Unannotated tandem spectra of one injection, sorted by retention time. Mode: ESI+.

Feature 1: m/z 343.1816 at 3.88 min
strong (>30%): 325.1822 281.1869 125.0652 109.0709 258.0907 303.1449 296.0945 94.0793 115.0409 146.0795

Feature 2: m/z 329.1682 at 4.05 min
strong (>30%): 329.1698
medium (5-30%): 311.1572 109.0788 327.1811 267.1632
weak (<5%): 123.0888 169.0916 155.0826 97.0728 270.0833

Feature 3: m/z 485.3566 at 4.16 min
strong (>30%): 485.3568
medium (5-30%): 102.0832 385.2694 300.0217 262.1197 362.2119 328.0863 414.1125 466.1522
weak (<5%): 333.1086

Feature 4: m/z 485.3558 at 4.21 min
strong (>30%): 485.3534
medium (5-30%): 267.0836 312.0973 102.0922 480.0253 352.8345 343.1265 391.0042 399.0718 130.0408

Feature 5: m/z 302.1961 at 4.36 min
strong (>30%): 302.1979 102.0894
medium (5-30%): 128.1147 300.1547 130.0661 105.0613 135.0940 123.1121 120.0548 116.0527

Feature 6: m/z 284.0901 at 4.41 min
strong (>30%): 130.0640
medium (5-30%): 105.0788 158.0571 268.1422 121.0499 110.0656 129.0614 136.0586 108.0381 266.0876

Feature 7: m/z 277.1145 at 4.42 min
strong (>30%): 135.0633 103.0480 136.0716 204.8098 97.0269 107.0503 148.0789 106.0607 118.9676 96.0734

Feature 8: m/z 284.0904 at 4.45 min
strong (>30%): 130.0621 284.0919 105.0681 158.0599 136.0622 103.0527
medium (5-30%): 131.0718 108.0384 122.1043 265.0955

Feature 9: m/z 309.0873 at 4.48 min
strong (>30%): 183.0895 112.0982 245.1064 109.0259 136.0621 130.0617 113.0297 123.0421 270.0016 156.0535

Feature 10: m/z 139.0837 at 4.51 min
strong (>30%): 121.0756
medium (5-30%): 109.0805 107.0545 108.0919 110.0719 96.0645 120.0722
weak (<5%): 107.9775 109.8443

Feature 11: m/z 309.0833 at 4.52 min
strong (>30%): 105.0636 259.0538 115.0513 103.0432 307.1506 245.1007 120.0821 146.0719 156.0586 182.0824

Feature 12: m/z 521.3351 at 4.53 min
strong (>30%): 485.3565 102.0891
medium (5-30%): 486.3633
weak (<5%): 486.1319 128.1060 105.0553

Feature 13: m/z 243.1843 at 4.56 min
strong (>30%): 102.0892
medium (5-30%): 103.0996 108.0424 123.1171 130.0651 107.0717 190.8699
weak (<5%): 122.0931 76.0962 104.0495

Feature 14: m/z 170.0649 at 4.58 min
strong (>30%): 138.0564 95.0364 110.0672 115.0533 92.0431 97.0306 107.0692
medium (5-30%): 109.0493

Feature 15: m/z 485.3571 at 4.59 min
strong (>30%): 485.3542
medium (5-30%): 290.1418 265.0927 431.0583 396.0295 209.0117 287.0910 324.1085 388.1242 397.0784

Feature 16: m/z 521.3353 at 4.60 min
strong (>30%): 485.3577
medium (5-30%): 486.3581 102.0897 487.3578
weak (<5%): 366.1449

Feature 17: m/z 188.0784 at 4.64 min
strong (>30%): 97.0079 106.0645 139.0423 99.0241 170.0647 140.0516 138.0355 107.0732
medium (5-30%): 94.0565 112.0274

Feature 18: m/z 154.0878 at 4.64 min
strong (>30%): 107.0563 123.0627 108.0797 112.0721

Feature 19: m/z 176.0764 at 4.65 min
strong (>30%): 130.0649 103.0501 131.0668 104.0499 136.0512 106.0382
medium (5-30%): 108.0552 158.0555 117.0511 102.0412

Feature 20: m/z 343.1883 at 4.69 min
strong (>30%): 343.1844
medium (5-30%): 325.1700 297.1985 146.0531 341.1099 124.0948 259.0937 109.0671 286.0948
weak (<5%): 278.0747

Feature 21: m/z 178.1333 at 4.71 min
strong (>30%): 108.0779 103.0535 130.0608 117.0540 107.0624
medium (5-30%): 136.0485 94.0600 97.0740 104.0569 102.0393

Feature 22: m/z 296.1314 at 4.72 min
strong (>30%): 296.1290 136.0633 113.0533 99.0220 279.1247 105.0576 119.0309
medium (5-30%): 278.1453 294.1004 111.0374

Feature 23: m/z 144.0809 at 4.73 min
strong (>30%): 115.0549 113.0381 141.0583 133.0533 116.0458
medium (5-30%): 114.0467 102.0488

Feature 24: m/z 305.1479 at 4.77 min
strong (>30%): 305.1453
medium (5-30%): 146.0645 102.0295 286.1013 119.0590 263.1169 287.0952 267.0499
weak (<5%): 112.0122 159.1735

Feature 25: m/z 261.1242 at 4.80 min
strong (>30%): 104.0446 106.0639 118.0604 128.0581 107.0630 108.0883 162.1837 110.0575 123.0840
medium (5-30%): 160.0637

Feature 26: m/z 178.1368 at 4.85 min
strong (>30%): 108.0760 178.1332 121.0740 131.0661 130.0625 109.0736
medium (5-30%): 103.0458 135.0910 93.0519 123.0929

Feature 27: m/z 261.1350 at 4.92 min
strong (>30%): 123.0755 96.0375 139.0357 91.0491 108.0812 108.9972 115.0505 124.0566 130.0664
medium (5-30%): 129.9202

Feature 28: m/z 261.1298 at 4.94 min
strong (>30%): 261.1266
medium (5-30%): 106.0654 128.0636
weak (<5%): 107.0647 103.0542 134.0620 88.9023 100.0783 154.0675 108.0654

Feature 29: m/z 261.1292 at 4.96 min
strong (>30%): 133.0780 131.0622 104.0461 162.0714 136.0768 123.1156 213.0620 119.0727 138.0112 129.0553

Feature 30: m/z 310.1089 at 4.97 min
strong (>30%): 310.1071
medium (5-30%): 264.0936 94.0406 292.1168 283.2424 136.0629 291.1002 110.0717 104.0549 265.1093

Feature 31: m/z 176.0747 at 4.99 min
strong (>30%): 130.0630 103.0549
medium (5-30%): 102.0407 129.0598 104.0586 93.0364 134.0254 91.0465 106.0590 113.0232

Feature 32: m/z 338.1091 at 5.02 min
strong (>30%): 338.1115 266.0877 136.0567
medium (5-30%): 336.1288 135.0575 107.0565 322.1575 265.1501 274.1099 276.1067

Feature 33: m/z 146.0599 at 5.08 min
strong (>30%): 146.0626 91.0494 118.0605
medium (5-30%): 117.0466 92.0617 103.0562 90.0313 100.0324 105.0325 104.0387

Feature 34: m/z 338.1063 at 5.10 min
strong (>30%): 338.1084 266.0860
medium (5-30%): 336.1411 320.1101 105.0669 128.0105 314.0737 323.0723 119.0289 120.0776

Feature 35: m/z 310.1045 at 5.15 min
strong (>30%): 310.1075
medium (5-30%): 264.1017
weak (<5%): 128.0627 308.1603 266.0934 265.0983 110.0682 280.1042 144.0851 252.1064

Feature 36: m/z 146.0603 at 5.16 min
strong (>30%): 146.0618 91.0497
medium (5-30%): 118.0633 117.0555 104.0510 128.0465 89.0293 105.0661
weak (<5%): 94.0620 144.0774

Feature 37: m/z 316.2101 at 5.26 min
strong (>30%): 316.2095
medium (5-30%): 115.0327 99.0428 105.0617 300.1549 146.0572 124.0360 153.0317 110.0565 299.1319

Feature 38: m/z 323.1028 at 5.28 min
strong (>30%): 259.1100
medium (5-30%): 260.1157 117.0674 130.0579 276.1115 115.0530 134.0515 171.0667 143.0789 163.0506

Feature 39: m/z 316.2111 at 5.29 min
strong (>30%): 316.2071 99.0407
medium (5-30%): 115.0329 284.0890 314.1548 146.0613 118.0451 147.0568 285.0854 136.0562

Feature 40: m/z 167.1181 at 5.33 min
strong (>30%): 137.1004 109.0717 115.0579 152.0373 135.0924 149.1096
medium (5-30%): 64.0540 122.0896 107.0585 134.0119

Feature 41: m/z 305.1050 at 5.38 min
strong (>30%): 305.1085
medium (5-30%): 277.1065 123.0726 122.0686 105.0752 110.0717 124.0860
weak (<5%): 303.1274 278.1135 130.0609

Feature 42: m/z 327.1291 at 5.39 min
strong (>30%): 325.1165 145.0825 158.0777 132.0960 117.0667 291.1729 109.0250 283.1006 281.0784 95.0103

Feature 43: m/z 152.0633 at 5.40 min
strong (>30%): 135.0932 123.0891 107.0575 134.0612 110.0678
medium (5-30%): 122.0816 94.0638 121.0720 106.0695 109.0568

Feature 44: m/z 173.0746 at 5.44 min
strong (>30%): 102.0418 129.0547
medium (5-30%): 130.0577 128.0413 103.0460 101.0412 133.0532
weak (<5%): 125.0585 113.0831 99.0076

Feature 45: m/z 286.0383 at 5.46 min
strong (>30%): 130.0768 119.0307 108.0417 104.0441 131.0458 135.0535 109.0374 124.0481 121.0468 136.0564

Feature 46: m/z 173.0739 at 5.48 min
strong (>30%): 102.0434
medium (5-30%): 103.0382 129.0520 128.0517 155.0590 130.0612 130.1061 91.0497
weak (<5%): 136.0851

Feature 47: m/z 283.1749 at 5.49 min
strong (>30%): 107.0627 130.0639 135.0714 110.0566 159.0680 108.0411 116.0662 103.0501 128.0740 136.0597

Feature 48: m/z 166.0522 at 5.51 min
strong (>30%): 121.0732 105.0629 123.0750 125.0149 94.0667 95.0581 151.0732
medium (5-30%): 150.0632 93.0406 119.0887

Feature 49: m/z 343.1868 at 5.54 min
strong (>30%): 327.0852 109.0801 279.0896 167.0464 155.0787 165.0624 115.0557 325.1829 278.0760
medium (5-30%): 281.1082

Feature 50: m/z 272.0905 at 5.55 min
strong (>30%): 272.0939 253.1380 107.0492 255.1666
medium (5-30%): 154.0547 123.0857 209.0947 112.1066 172.9977 121.0125

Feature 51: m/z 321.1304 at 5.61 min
strong (>30%): 321.1310 91.0527 319.1388
medium (5-30%): 260.1099 130.0591 109.0696 158.1174 155.0743 302.1567 292.0735

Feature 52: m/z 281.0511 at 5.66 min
strong (>30%): 281.0529 123.0779
medium (5-30%): 122.0713 168.0777 147.0852 252.0860 279.0905 103.0382 95.9968
weak (<5%): 105.0500

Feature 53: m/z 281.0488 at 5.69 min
strong (>30%): 123.0728 105.0380 131.0565 279.1189 122.0654 164.0340 264.1010 174.0627 145.9364
medium (5-30%): 148.0914

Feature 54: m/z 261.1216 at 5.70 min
strong (>30%): 107.0476 97.0329 91.0506 108.0502
medium (5-30%): 109.0685 99.0537 130.0591 137.0736 118.0668 113.0235

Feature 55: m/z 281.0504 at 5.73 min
strong (>30%): 281.0538 122.0652
medium (5-30%): 123.0792 96.0649 124.0773 108.0503 72.0603 100.0701 122.9414

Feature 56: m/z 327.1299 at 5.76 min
strong (>30%): 256.1350 130.1583 258.0823 295.1501 311.1307 173.0794 107.0715 309.1451 299.1389 298.0826

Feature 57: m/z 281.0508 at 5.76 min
strong (>30%): 122.0692 130.1551 263.0857 123.0903 95.0577 146.0643 279.1776 86.8655
medium (5-30%): 120.0772 106.0578

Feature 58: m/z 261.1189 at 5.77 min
strong (>30%): 120.0781 107.0511 103.0476 98.0539 91.0557
medium (5-30%): 136.0688 109.0295 118.0598 115.0749 95.0270

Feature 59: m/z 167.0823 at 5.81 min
strong (>30%): 121.0751 122.0801 107.0570
medium (5-30%): 108.0704 149.0843 106.0594 94.0628 93.0415 123.0742 125.0677

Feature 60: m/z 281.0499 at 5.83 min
strong (>30%): 281.0516 122.0690 123.0762
medium (5-30%): 108.0511 279.1012 135.0598 99.0375 117.9880 107.0766 110.0693

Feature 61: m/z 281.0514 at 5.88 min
strong (>30%): 281.0542 123.0766
medium (5-30%): 122.0720 94.0611 117.9752
weak (<5%): 103.0549 265.0857 109.0933 120.0424 128.0303

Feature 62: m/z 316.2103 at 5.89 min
strong (>30%): 316.2078 102.0887
medium (5-30%): 314.1283 300.1495 128.0659 103.0872 274.1057 284.1033 269.1181 130.0610

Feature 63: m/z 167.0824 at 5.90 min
strong (>30%): 121.0733 122.0817
medium (5-30%): 108.0654 107.0625 149.0728 94.0605
weak (<5%): 93.0376 123.0875 106.0470 120.0684

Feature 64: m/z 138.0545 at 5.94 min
strong (>30%): 120.0391 96.0350 97.0483 121.0485

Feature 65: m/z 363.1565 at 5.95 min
strong (>30%): 115.0582 361.1491 121.0414 318.1357 259.0884 108.0413 284.2050 135.0978 298.1151 130.1107

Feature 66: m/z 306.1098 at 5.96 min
strong (>30%): 130.0688 144.0768 92.0477 103.0772 260.1060 91.0461 120.0514 116.0668 104.0082 129.0581

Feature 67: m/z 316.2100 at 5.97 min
strong (>30%): 102.0876
medium (5-30%): 314.1316 103.0899 296.1049 159.0552 253.0999 121.0783 284.0768
weak (<5%): 128.1044 130.0608

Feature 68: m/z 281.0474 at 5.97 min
strong (>30%): 123.0775
medium (5-30%): 124.0817 104.0440 107.0599 122.0681 117.9804 184.0709 150.0840 262.0748 110.0559

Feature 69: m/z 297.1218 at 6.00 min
strong (>30%): 297.1224
medium (5-30%): 103.0478 279.1198 295.1171 266.1314 281.1483 278.1233 106.0441 282.0641 158.0637

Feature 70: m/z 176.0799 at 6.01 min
strong (>30%): 130.0605 103.0541
medium (5-30%): 131.0736 102.0425 98.0013 105.0331 89.0326 120.0821 132.0676 117.0462

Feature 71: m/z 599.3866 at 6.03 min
strong (>30%): 599.3903
medium (5-30%): 298.1966 347.0965 99.0409 385.0504 306.1524 338.0995 293.0982 302.1789 286.1744

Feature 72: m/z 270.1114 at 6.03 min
strong (>30%): 130.0622
medium (5-30%): 158.0624 103.0474 131.0703 250.0799 168.0843 112.0411
weak (<5%): 117.0707 159.0553 104.0451

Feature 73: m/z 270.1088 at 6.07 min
strong (>30%): 130.0647 103.0557 131.0598
medium (5-30%): 158.0580 268.1038 108.0505 251.0888 107.0673 116.0545 144.0770

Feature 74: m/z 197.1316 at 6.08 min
strong (>30%): 103.0533 136.0994 122.0705 108.0594 92.0469 91.0511 124.1146 138.0518 107.0592 118.0926

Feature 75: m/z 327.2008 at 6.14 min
strong (>30%): 325.1501 130.0597 311.1520 115.0462 120.0792 312.1349 147.0851 158.0634 121.1200 324.9826

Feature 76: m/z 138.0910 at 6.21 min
strong (>30%): 103.0469
medium (5-30%): 123.9885

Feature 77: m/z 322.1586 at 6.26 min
strong (>30%): 136.0616 320.1423 130.0477 123.0779 306.0959
medium (5-30%): 168.8616 278.0738 149.0801 141.0917 119.0391

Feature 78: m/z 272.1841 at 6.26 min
strong (>30%): 272.1843 130.0610 91.0510 123.1311
medium (5-30%): 256.1241 98.0013 105.0663 110.0877 172.0753 270.1056

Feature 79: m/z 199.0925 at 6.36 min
strong (>30%): 127.0528 128.0480 154.0649 181.0740 153.0551 155.0634
medium (5-30%): 129.0457 126.0438 156.0647 103.0461

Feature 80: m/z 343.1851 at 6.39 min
strong (>30%): 343.1857
medium (5-30%): 341.1301 136.0580 283.1020 105.0268 325.0894 254.1107 162.1182 139.0725 296.1044

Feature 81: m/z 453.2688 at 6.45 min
strong (>30%): 227.1436 124.1052 114.0804 120.0742 384.1478
medium (5-30%): 111.1073 228.1514 113.0663 229.1324 153.1487

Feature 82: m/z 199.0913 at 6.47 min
strong (>30%): 127.0533 128.0484 155.0603 154.0671 129.0477 126.0448 146.0599 130.0664
medium (5-30%): 115.0516 181.0760

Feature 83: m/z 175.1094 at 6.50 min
strong (>30%): 158.0553 102.0421 131.0654 129.0418 156.8417
medium (5-30%): 117.9655 105.0552 104.0649 131.1302 103.0577

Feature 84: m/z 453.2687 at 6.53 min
strong (>30%): 114.0527 451.1494 98.0583 259.1122 227.1415 111.0942 228.1378 225.7553 322.1032 389.2616

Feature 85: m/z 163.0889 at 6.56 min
strong (>30%): 105.0697 91.0458
medium (5-30%): 120.0488 92.0424 136.0746 95.0323 104.0479 135.0898 96.0361 106.0675

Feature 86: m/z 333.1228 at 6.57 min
strong (>30%): 333.1253 130.0693 158.0570
medium (5-30%): 96.0450 121.0522 297.1391 132.0773 174.0733 316.1636 103.0474

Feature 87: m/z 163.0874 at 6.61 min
strong (>30%): 95.0317
medium (5-30%): 122.0649 94.0245 105.0589 135.0578 93.0445 107.0571 111.0225 118.0592 108.0676

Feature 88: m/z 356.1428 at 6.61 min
strong (>30%): 105.0638 354.1365 103.0521 337.1271 322.0986 340.1114 174.1187 120.0207 146.0544 258.7420

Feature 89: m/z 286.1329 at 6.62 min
strong (>30%): 136.0585 286.1305
medium (5-30%): 103.0535 118.0789 120.0820 143.0667 94.0355 130.0657 98.0893 187.0860

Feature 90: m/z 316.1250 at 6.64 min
strong (>30%): 298.1096 270.1331 128.0496 125.0690 314.1015
medium (5-30%): 98.0572 109.0468 299.1015 280.1298 162.0747

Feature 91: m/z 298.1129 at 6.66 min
strong (>30%): 263.0686 283.1116 96.0437 172.0038 270.1336 108.0751 90.8942 279.1042 282.0992 255.0521

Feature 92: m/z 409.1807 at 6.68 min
strong (>30%): 409.1823
weak (<5%): 291.1176 113.0620 275.0532 389.1407 407.1655 390.2271 345.1114 376.1252 115.0669

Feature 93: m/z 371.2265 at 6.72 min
strong (>30%): 98.0701 152.0539 369.1632 233.0742 310.2097 167.0563 101.0496 252.0972 322.1060 120.0015

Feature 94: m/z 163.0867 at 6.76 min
strong (>30%): 120.0730
medium (5-30%): 110.0890 122.0677 135.0845 105.0692 103.0854

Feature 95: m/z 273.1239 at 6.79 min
strong (>30%): 257.0905 136.0777 255.1352 110.0523 117.0630 100.0694 107.0593 271.1369
medium (5-30%): 255.8977 268.1311

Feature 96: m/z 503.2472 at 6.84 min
strong (>30%): 261.1213
medium (5-30%): 262.1224 120.0794 260.0687
weak (<5%): 114.0461 305.1186 197.1185 259.1036 107.0436 362.1624

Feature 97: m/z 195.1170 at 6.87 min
strong (>30%): 94.0618 135.0911 136.1002 121.0704
medium (5-30%): 149.1049 107.0560 108.0759 95.0583 118.0642 150.1117

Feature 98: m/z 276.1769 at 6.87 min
strong (>30%): 276.1743 95.0324 106.0801 151.0844 258.1612 116.0483 137.0621 90.0940 107.0687 131.0535

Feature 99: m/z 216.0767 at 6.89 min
strong (>30%): 126.0376 113.0286 97.0068 99.0189
medium (5-30%): 112.0168 144.0445 101.0206 103.0466 114.0295 107.0609

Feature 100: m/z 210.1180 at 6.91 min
strong (>30%): 91.0493 151.0756 119.0494
medium (5-30%): 107.0499 95.0454 92.0514 108.0549 120.0528 152.0719 136.0539

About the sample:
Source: Bacteria (unidentified marine isolate)
MS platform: micrOTOF-Q II
Preparation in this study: Cultures in A1 liquid medium extracted with ethyl acetate; reverse phase C18 LC-MS on micrOTOF-Q II, electrospray positive mode.
Medium: A1 liquid medium
Method: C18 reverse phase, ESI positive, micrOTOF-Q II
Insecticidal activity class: C
Extract: ethyl acetate
Material: bacterial culture extract
Dataset: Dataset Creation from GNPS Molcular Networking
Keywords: Marine, Bacteria
